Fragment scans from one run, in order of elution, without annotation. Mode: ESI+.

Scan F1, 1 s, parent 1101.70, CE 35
m/z,intensidad
339.18,48
485.21,132
486.20,89
504.25,41
514.16,31
607.24,93
632.33,32
647.24,203
648.22,65
665.26,999
666.37,177
745.34,33
891.32,51
892.30,143
1043.43,355
1044.45,49
1083.54,218
1084.54,97

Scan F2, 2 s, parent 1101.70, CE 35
m/z,intensidad
339.20,46
485.36,121
486.30,73
504.25,40
607.36,86
632.34,43
647.36,201
665.33,999
666.35,50
745.36,36
834.37,43
859.35,37
891.36,54
892.41,133
1043.41,391
1083.54,251
1084.68,42

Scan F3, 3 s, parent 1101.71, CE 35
m/z,intensidad
339.19,49
485.32,113
486.28,78
504.29,37
536.27,30
607.37,88
632.31,45
647.34,196
665.32,999
666.37,39
745.36,43
834.36,45
859.38,33
891.47,51
892.40,134
1043.45,390
1083.58,260
1084.65,36

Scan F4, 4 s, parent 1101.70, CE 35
m/z,intensidad
339.21,49
485.32,118
486.28,77
504.24,35
536.25,31
607.31,94
632.29,49
647.30,195
665.30,999
666.22,54
745.36,43
834.36,45
859.34,48
891.57,51
892.38,123
1043.39,375
1083.54,260
1084.63,49

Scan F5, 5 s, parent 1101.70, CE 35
m/z,intensidad
339.18,45
485.32,130
486.28,84
536.27,35
607.31,94
632.39,51
647.31,215
648.30,44
665.27,999
666.27,91
745.27,33
834.40,39
859.48,32
891.41,43
892.36,140
1043.37,373
1083.64,245
1084.60,91

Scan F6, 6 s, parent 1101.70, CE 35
m/z,intensidad
339.12,56
391.31,34
485.25,126
486.27,98
504.21,37
536.32,30
607.26,92
632.33,40
647.21,212
648.28,67
665.19,999
666.26,201
745.39,31
834.43,36
859.35,44
891.54,37
892.36,117
1043.37,341
1044.54,73
1083.60,188
1084.60,103

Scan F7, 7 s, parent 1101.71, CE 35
m/z,intensidad
339.21,54
485.30,140
486.27,94
504.29,35
536.25,33
607.27,102
632.23,47
647.26,216
648.28,59
665.29,999
666.27,148
745.30,39
834.40,41
859.35,39
891.57,51
892.35,140
988.46,32
1043.40,363
1044.39,45
1083.51,241
1084.55,86

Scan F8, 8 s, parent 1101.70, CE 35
m/z,intensidad
339.22,41
485.31,120
486.28,66
504.41,35
607.31,93
632.34,45
647.26,213
665.29,999
666.28,37
745.27,39
834.40,39
859.34,38
891.66,63
892.43,114
1043.44,380
1083.54,260
1084.61,37

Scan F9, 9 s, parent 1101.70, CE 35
m/z,intensidad
339.21,50
485.30,122
486.26,76
504.32,39
607.35,98
632.33,39
647.35,198
665.27,999
666.21,43
745.27,32
834.38,41
859.42,39
891.51,57
892.40,132
1043.40,390
1083.53,237
1084.60,40

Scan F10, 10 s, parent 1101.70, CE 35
m/z,intensidad
339.17,39
485.18,108
486.18,113
504.09,32
536.25,31
607.27,82
608.33,31
647.19,228
648.23,62
665.26,999
666.30,286
834.34,42
891.29,52
892.30,127
1043.36,326
1044.55,51
1083.54,241
1084.68,104

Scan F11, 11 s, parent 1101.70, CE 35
m/z,intensidad
339.16,72
485.30,114
486.32,90
504.18,36
514.27,39
607.34,66
632.31,55
647.23,228
648.24,61
665.30,999
666.28,277
745.34,46
833.90,77
891.42,60
892.33,150
1043.37,366
1044.53,67
1083.55,245
1084.53,135

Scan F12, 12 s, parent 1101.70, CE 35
m/z,intensidad
339.36,44
485.31,125
486.33,81
504.34,32
607.32,90
632.35,47
647.32,212
665.31,999
666.37,48
745.31,37
834.51,31
859.38,43
891.36,56
892.35,128
1043.37,405
1083.52,255
1084.69,46

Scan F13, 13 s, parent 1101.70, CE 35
m/z,intensidad
339.16,43
485.39,126
486.31,64
504.20,35
607.32,94
632.35,38
647.29,194
665.27,999
666.22,38
745.28,37
834.41,42
859.36,43
891.50,61
892.37,115
1043.40,386
1083.54,259
1084.59,47

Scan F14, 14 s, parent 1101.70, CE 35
m/z,intensidad
339.15,55
391.18,30
485.23,121
486.17,105
504.23,37
607.29,97
632.39,51
647.23,205
648.23,56
665.26,999
666.26,175
745.29,41
834.39,45
859.50,32
891.46,62
892.31,139
988.40,32
1043.41,363
1044.46,46
1083.49,232
1084.69,101

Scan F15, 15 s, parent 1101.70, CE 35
m/z,intensidad
339.26,48
485.37,120
486.35,69
504.28,36
536.40,31
607.35,85
632.45,42
647.31,200
665.26,999
666.28,40
745.30,33
834.36,46
859.39,38
891.55,62
892.39,117
1043.41,400
1083.54,264
1084.65,43

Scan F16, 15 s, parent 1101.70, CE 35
m/z,intensidad
339.20,42
485.36,120
486.32,74
504.33,37
607.31,80
632.27,43
647.29,204
665.31,999
666.27,37
745.33,41
834.35,34
859.30,41
891.52,58
892.38,112
1043.38,371
1083.55,248
1084.53,41

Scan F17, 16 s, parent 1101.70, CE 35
m/z,intensidad
339.18,53
485.29,124
486.26,85
504.23,34
607.32,109
632.33,45
647.31,195
665.27,999
666.33,32
745.24,37
834.38,42
859.33,42
891.57,65
892.35,117
1043.38,377
1083.52,250
1084.68,36

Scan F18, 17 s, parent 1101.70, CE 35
m/z,intensidad
339.20,53
485.34,123
486.27,85
504.19,45
514.29,37
598.33,30
607.31,107
632.32,40
647.29,195
648.31,56
665.23,999
666.28,158
745.26,35
834.43,45
859.44,44
891.42,48
892.35,150
1043.41,372
1044.46,34
1083.50,232
1084.63,86

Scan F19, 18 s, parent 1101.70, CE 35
m/z,intensidad
339.25,52
485.35,129
486.30,77
504.26,39
536.26,32
607.34,92
632.40,45
647.33,197
665.31,999
666.33,41
745.37,41
834.43,42
859.34,43
891.68,65
892.41,117
1043.40,367
1083.56,231
1084.57,45

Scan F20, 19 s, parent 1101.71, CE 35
m/z,intensidad
339.20,49
485.35,115
486.30,74
504.29,37
536.23,31
607.36,95
632.30,45
647.34,200
665.28,999
666.29,48
745.32,40
834.29,47
859.34,40
891.39,46
892.39,138
1043.43,404
1083.57,260
1084.58,43

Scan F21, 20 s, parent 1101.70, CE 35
m/z,intensidad
339.19,48
485.33,128
486.30,77
504.26,48
536.22,31
607.29,92
632.28,42
647.27,199
665.32,999
666.27,50
745.38,37
834.32,45
859.40,43
891.43,46
892.35,155
1043.38,419
1083.57,251
1084.53,60

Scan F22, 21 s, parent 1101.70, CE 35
m/z,intensidad
339.28,47
485.29,126
486.30,76
504.34,37
536.26,32
607.33,89
632.37,43
647.29,206
665.30,999
666.36,46
745.28,36
834.35,38
859.35,43
891.73,58
892.43,101
1043.43,381
1083.59,263
1084.66,45

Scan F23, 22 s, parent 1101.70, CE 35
m/z,intensidad
485.26,84
486.38,67
515.51,38
563.34,45
607.51,61
608.42,30
632.23,48
647.21,99
648.35,111
665.34,999
666.34,318
746.39,40
834.42,92
859.30,91
892.21,35
893.31,72
970.22,80
989.78,33
1043.46,359
1044.37,127
1083.72,120
1084.79,75

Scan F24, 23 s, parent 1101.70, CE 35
m/z,intensidad
339.21,46
485.32,120
486.29,80
504.26,41
607.34,99
632.36,49
647.33,190
665.29,999
666.28,44
745.25,43
834.36,44
859.40,35
891.54,65
892.38,134
1043.36,383
1083.54,262
1084.51,49

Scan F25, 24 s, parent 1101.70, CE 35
m/z,intensidad
339.14,40
485.32,118
486.29,81
504.24,43
536.27,31
607.26,91
632.25,45
647.28,196
648.31,36
665.27,999
666.25,89
745.26,35
834.32,46
859.42,36
891.29,46
892.29,133
1043.40,352
1083.55,228
1084.62,73

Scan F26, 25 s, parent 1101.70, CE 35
m/z,intensidad
485.10,343
608.54,204
647.10,292
648.61,323
665.49,859
666.51,111
675.66,229
876.52,251
890.15,109
891.65,144
1043.59,999
1083.50,83

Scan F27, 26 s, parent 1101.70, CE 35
m/z,intensidad
339.26,43
485.28,118
486.27,83
504.28,35
536.34,30
607.28,89
632.30,47
647.27,201
665.26,999
666.31,48
745.34,33
834.34,46
859.36,44
891.67,72
892.41,111
1043.43,380
1083.60,244
1084.68,40

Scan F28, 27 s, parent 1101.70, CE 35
m/z,intensidad
339.17,41
485.24,112
486.23,84
504.35,31
514.32,32
607.26,104
632.33,39
647.25,182
648.30,57
665.28,999
666.24,145
834.37,35
859.36,32
891.50,55
892.33,128
1043.37,366
1044.56,37
1083.57,218
1084.65,90

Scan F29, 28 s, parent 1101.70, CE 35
m/z,intensidad
339.08,129
393.20,63
485.45,116
486.41,30
504.28,87
536.22,59
565.95,50
598.31,33
607.48,42
647.44,169
648.46,79
665.37,999
666.33,496
816.58,38
833.40,122
859.38,114
892.36,225
893.43,195
1043.36,221
1044.23,317
1053.95,44
1073.74,35
1077.87,74
1078.84,50
1083.66,256
1084.64,177

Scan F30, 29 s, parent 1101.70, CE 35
m/z,intensidad
339.27,55
485.30,123
486.25,96
504.22,40
514.39,30
536.19,44
607.25,93
632.31,44
647.31,198
648.38,57
665.24,999
666.25,203
745.23,31
834.30,47
859.45,36
891.43,57
892.34,149
988.44,36
1043.35,376
1044.54,56
1083.53,238
1084.56,114

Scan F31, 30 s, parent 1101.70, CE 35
m/z,intensidad
339.21,46
391.28,31
485.34,113
486.28,88
504.20,41
514.38,35
536.39,33
607.34,107
632.32,48
647.31,212
665.29,999
666.23,54
745.32,38
834.33,53
859.47,40
891.53,53
892.40,127
988.43,31
1043.37,420
1083.49,265
1084.57,52

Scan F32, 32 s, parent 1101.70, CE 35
m/z,intensidad
339.22,45
485.35,119
486.28,77
504.25,36
536.33,32
607.35,92
632.36,43
647.32,196
665.32,999
666.35,38
745.36,36
834.41,45
859.33,44
891.51,55
892.41,128
1043.43,378
1083.59,252
1084.57,36

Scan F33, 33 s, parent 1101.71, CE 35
m/z,intensidad
339.08,34
391.28,34
485.33,91
486.27,62
607.29,95
647.22,168
648.30,64
665.29,999
666.35,233
859.38,58
892.39,182
893.56,41
988.50,53
1043.49,233
1044.39,117
1083.55,155
1084.56,93

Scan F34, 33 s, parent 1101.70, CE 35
m/z,intensidad
339.32,47
485.37,121
486.36,84
504.25,39
607.34,99
632.33,47
647.34,193
665.33,999
666.32,38
745.34,40
834.32,48
859.33,41
891.41,53
892.37,141
1043.41,398
1083.57,273
1084.58,41

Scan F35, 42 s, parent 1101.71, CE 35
m/z,intensidad
339.19,44
485.32,118
486.26,79
504.31,37
536.31,30
607.35,91
632.47,36
647.34,200
665.30,999
666.32,49
745.39,34
834.49,40
859.52,41
891.41,45
892.38,137
1043.36,380
1083.57,248
1084.59,39

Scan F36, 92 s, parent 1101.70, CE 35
m/z,intensidad
339.39,46
485.29,123
486.27,72
504.24,42
536.37,31
607.30,106
632.36,50
647.27,208
665.30,999
666.35,33
745.33,38
834.31,50
859.32,45
891.43,59
892.34,131
1043.40,405
1083.53,238
1084.57,44

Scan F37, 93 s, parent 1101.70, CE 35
m/z,intensidad
339.21,49
485.35,130
486.29,89
504.23,40
514.34,31
536.26,31
607.33,98
632.43,49
647.33,210
648.37,31
665.30,999
666.30,61
745.39,45
834.49,42
859.42,51
891.52,71
892.36,131
988.39,32
1043.41,379
1083.52,266
1084.68,83

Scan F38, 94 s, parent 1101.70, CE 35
m/z,intensidad
339.22,37
485.21,125
486.36,142
504.16,48
536.06,34
607.21,66
632.38,72
647.18,184
648.25,67
665.22,999
666.38,241
745.29,71
834.57,41
891.54,48
892.46,126
1043.34,290
1044.50,76
1083.46,131
1084.53,107

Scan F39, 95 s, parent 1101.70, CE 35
m/z,intensidad
339.10,44
485.25,110
486.21,100
504.22,32
514.27,33
536.35,38
607.35,97
632.37,41
647.30,214
648.29,59
665.29,999
666.35,138
745.36,34
834.34,52
859.35,33
891.56,69
892.39,148
1043.46,364
1044.55,44
1083.56,221
1084.64,100

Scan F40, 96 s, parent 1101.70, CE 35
m/z,intensidad
339.21,54
485.32,131
486.24,80
504.29,34
607.29,83
632.30,42
647.29,208
665.27,999
666.24,57
745.37,43
834.30,42
859.37,38
891.65,59
892.41,115
1043.43,377
1083.61,234
1084.55,55

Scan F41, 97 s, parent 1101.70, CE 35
m/z,intensidad
339.19,51
485.30,116
486.30,83
504.21,41
536.20,33
607.33,102
632.27,37
647.28,188
648.34,52
665.30,999
666.34,120
745.41,35
834.39,35
891.42,50
892.35,134
1043.45,383
1044.49,32
1083.57,243
1084.71,86

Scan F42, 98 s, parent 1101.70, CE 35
m/z,intensidad
339.21,46
485.32,123
486.29,74
504.23,38
536.36,31
607.36,104
632.36,43
647.34,206
665.32,999
666.32,37
745.38,34
834.39,39
859.38,42
891.40,48
892.33,126
1043.38,369
1083.50,232
1084.66,45

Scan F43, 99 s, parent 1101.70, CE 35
m/z,intensidad
339.23,52
485.37,114
486.33,78
504.29,32
536.26,30
607.34,94
632.30,42
647.34,197
665.29,999
666.24,44
745.38,36
834.48,43
859.37,42
891.58,59
892.44,122
1043.43,379
1083.62,250
1084.75,40

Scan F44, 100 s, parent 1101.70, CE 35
m/z,intensidad
339.29,48
485.29,132
486.26,83
504.27,40
514.27,31
607.27,102
632.32,45
647.30,213
665.27,999
666.22,50
745.46,40
834.47,46
859.44,40
891.53,73
892.35,118
1043.38,402
1083.55,245
1084.69,60

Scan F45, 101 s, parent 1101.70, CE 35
m/z,intensidad
339.23,51
357.19,41
367.32,38
437.98,35
485.27,104
486.17,99
487.10,37
584.46,39
607.19,159
637.48,34
647.22,142
648.08,85
665.31,999
666.19,271
731.43,32
859.38,40
891.38,41
892.38,145
893.44,63
988.32,32
1043.47,306
1044.51,73
1083.51,206
1084.51,119

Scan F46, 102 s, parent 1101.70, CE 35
m/z,intensidad
422.18,102
485.22,220
486.14,98
487.26,69
509.45,103
520.69,96
537.19,107
567.18,88
647.45,677
665.23,999
666.22,846
778.33,94
817.37,96
859.05,77
860.34,115
892.57,165
907.76,133
970.79,149
989.25,144
1024.86,62
1035.90,100
1042.98,229
1043.59,419
1044.53,341
1055.85,85
1057.70,67
1083.68,204
1084.55,455

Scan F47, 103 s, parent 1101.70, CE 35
m/z,intensidad
339.25,50
485.34,125
486.31,75
504.28,39
607.31,94
632.27,48
647.29,211
665.30,999
666.36,53
745.34,39
834.38,39
859.34,42
891.60,60
892.41,123
1043.42,401
1083.57,240
1084.66,50

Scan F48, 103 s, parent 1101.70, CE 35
m/z,intensidad
339.18,49
485.32,137
486.26,99
504.21,34
607.30,86
632.41,44
647.30,205
648.36,40
665.27,999
666.29,99
745.31,39
834.47,43
859.37,46
891.33,48
892.32,160
1042.85,36
1043.45,347
1083.56,246
1084.61,71

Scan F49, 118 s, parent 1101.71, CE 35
m/z,intensidad
339.11,73
372.11,46
485.33,159
486.32,69
514.26,36
598.37,38
607.15,95
632.28,46
647.24,168
648.29,81
665.23,999
666.33,321
834.53,55
891.88,57
892.51,46
970.39,31
1043.35,373
1044.46,179
1083.52,270
1084.66,138

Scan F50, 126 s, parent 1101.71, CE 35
m/z,intensidad
339.26,50
485.31,137
486.29,110
504.28,44
514.24,40
598.28,30
607.31,105
632.32,43
647.23,243
648.28,72
665.31,999
666.28,227
745.38,45
834.35,52
859.39,37
891.65,77
892.43,121
1043.39,344
1044.56,45
1083.61,250
1084.61,108

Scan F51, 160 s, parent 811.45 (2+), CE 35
m/z,intensidad
308.15,30
665.82,60
666.57,71
680.05,467
681.03,107
722.59,115
723.63,34
727.73,35
736.58,999
737.51,216
787.84,90
788.59,123
793.24,64
794.22,33
801.71,99
994.42,39
1065.48,78
1066.50,31
1164.52,169
1165.59,99
1166.63,32
1221.48,53
1222.51,31

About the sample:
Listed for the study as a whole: Arabidopsis thaliana, blank sample
Acquired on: LTQ-FT (Thermo Fisher Scientific)
This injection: tissue: leaf; organism: Arabidopsis thaliana; genotype: wild-type; ecotype: Col-0
Data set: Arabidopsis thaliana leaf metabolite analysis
